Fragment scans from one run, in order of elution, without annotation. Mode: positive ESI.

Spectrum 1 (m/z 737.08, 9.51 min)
226.95 100
702.49 91
702.99 86
666.47 66
498.89 53
735.53 53
667.96 49
703.99 49
703.50 46
430.92 43
465.21 38
735.28 38
734.91 37
299.20 35
735.48 31
158.97 30
737.17 29
498.97 29
666.96 29
732.72 29
702.88 28
733.02 28
317.15 28
409.09 28
733.50 27
485.37 26
600.09 26
734.79 26

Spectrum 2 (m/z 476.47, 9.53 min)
476.41 100
124.99 13
119.00 11
152.53 11
324.46 11
226.95 10
472.47 10
282.27 8
270.98 8
474.31 8
98.80 8
222.89 8
409.15 8
226.21 8
474.35 7
476.31 7
100.80 7
430.92 6
473.34 6
238.03 6
373.53 6
473.95 6
476.55 5
335.30 4
137.92 3
400.33 3

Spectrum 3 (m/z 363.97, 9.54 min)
226.95 100
158.97 40
362.24 16
149.03 15
114.84 15
226.56 15
192.23 13
227.97 12
228.96 12
227.07 10
101.87 9
80.93 9
118.89 9
128.19 8
226.86 8
227.87 7
362.19 7
243.53 7
227.23 5
364.27 5
227.30 5
320.86 5
229.60 4

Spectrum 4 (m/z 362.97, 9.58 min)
226.95 100
158.97 53
363.18 23
313.08 15
363.25 14
277.10 14
115.49 13
135.06 13
361.16 10
361.23 10
227.95 10
332.30 9
360.36 9
227.91 8
337.95 8
100.26 8
361.26 7
226.92 7
227.01 5
361.29 5
228.24 5
347.40 4

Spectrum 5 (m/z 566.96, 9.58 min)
430.91 100
362.92 91
226.95 90
158.96 54
294.94 27
565.40 20
565.32 18
312.94 17
102.10 17
159.98 16
132.99 15
235.12 15
245.61 15
259.17 15
168.26 15
357.96 14
431.95 14
498.30 14
226.98 14
564.40 13
364.11 12
432.92 12
566.88 12
431.91 12
499.91 11
364.92 10
229.76 9
295.20 9

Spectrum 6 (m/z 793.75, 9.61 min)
793.65 100
724.50 33
481.34 32
790.55 24
540.40 24
794.02 24
724.80 23
158.97 22
460.30 21
613.12 21
249.26 21
289.04 21
524.83 20
430.91 20
137.14 18
242.92 18
775.52 18
779.45 18
362.91 17
653.45 17
659.39 17
768.54 17
482.38 16
321.88 16
592.82 16
226.95 15
725.51 15
393.33 14

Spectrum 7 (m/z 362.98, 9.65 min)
226.95 100
158.96 75
95.15 20
140.33 19
149.76 18
135.70 18
321.93 18
336.45 18
342.22 18
361.20 18
75.59 16
159.97 15
361.32 14
363.17 14
206.25 14
132.08 13
195.55 13
228.96 13
168.74 13
295.10 13
90.99 12
92.88 12
171.30 12
363.25 11
227.95 11
83.31 7
233.28 6
227.11 5

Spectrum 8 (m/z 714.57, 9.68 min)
680.48 100
680.98 57
711.49 56
681.48 52
158.97 36
680.54 33
711.99 29
92.68 28
680.43 28
430.92 27
652.44 27
711.64 26
514.87 25
645.46 25
363.94 23
379.92 23
680.64 22
675.61 21
681.99 20
226.11 20
378.89 20
704.53 20
312.30 19
329.24 19
463.24 19
375.90 19
381.28 18
686.49 17

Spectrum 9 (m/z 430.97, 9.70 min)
226.95 100
158.96 12
294.95 11
362.92 10
165.65 7
428.23 6
429.31 6
218.43 6
196.56 6
159.88 6
226.70 6
329.26 5
406.97 5
430.92 5
227.96 5
431.16 5
393.31 5
297.25 4
429.38 4
397.22 4
429.28 4
161.43 4
396.71 4

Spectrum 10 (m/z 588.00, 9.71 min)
587.91 100
430.92 88
529.58 59
585.91 57
184.89 53
586.43 46
585.03 40
226.96 39
453.88 39
269.96 37
557.84 37
209.31 36
584.86 34
155.31 32
281.29 31
196.79 30
294.95 29
232.28 25
476.33 25
585.56 23
585.48 22
585.69 21
588.02 20
523.85 19
566.95 19
310.03 15
583.71 15
587.67 15

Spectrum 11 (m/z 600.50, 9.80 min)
600.42 100
226.95 65
598.57 47
362.93 35
430.91 32
565.40 24
598.84 20
213.91 19
597.55 19
294.94 19
295.90 18
158.96 18
180.96 17
149.92 17
226.98 17
296.99 17
363.94 17
144.82 16
597.30 16
90.98 16
598.32 16
600.37 15
559.53 15
149.87 14
550.82 14
570.87 14
598.43 14
293.18 14

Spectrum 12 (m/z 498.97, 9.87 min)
226.95 100
362.92 32
430.91 14
294.94 8
158.96 5
430.97 5
226.02 5
166.71 5
146.60 4
151.23 4
297.99 4
81.92 4
210.78 4
165.18 4
363.93 4
226.87 4
244.92 4

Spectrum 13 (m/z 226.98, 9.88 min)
158.96 100
90.97 32
76.04 19
123.81 17
143.96 15
158.99 15
225.11 14
108.68 14
166.18 14
197.10 13
227.11 12
159.98 11
147.96 10
161.09 9
182.89 9
225.14 9
145.96 9
226.97 9
90.92 8
159.92 7
158.06 7
225.06 5

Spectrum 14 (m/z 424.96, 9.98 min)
288.92 100
289.92 28
425.25 26
220.94 24
379.84 24
425.29 22
292.91 22
329.24 22
356.18 21
362.94 21
328.89 20
384.12 19
385.85 19
288.84 19
222.94 17
294.27 17
133.91 17
303.88 17
290.93 16
344.88 16
394.87 16
221.94 12
356.95 12
123.87 11
291.89 7

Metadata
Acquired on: maXis
Preparation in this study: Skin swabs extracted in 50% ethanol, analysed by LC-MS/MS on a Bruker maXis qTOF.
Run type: standard
Material: beauty product
Dataset: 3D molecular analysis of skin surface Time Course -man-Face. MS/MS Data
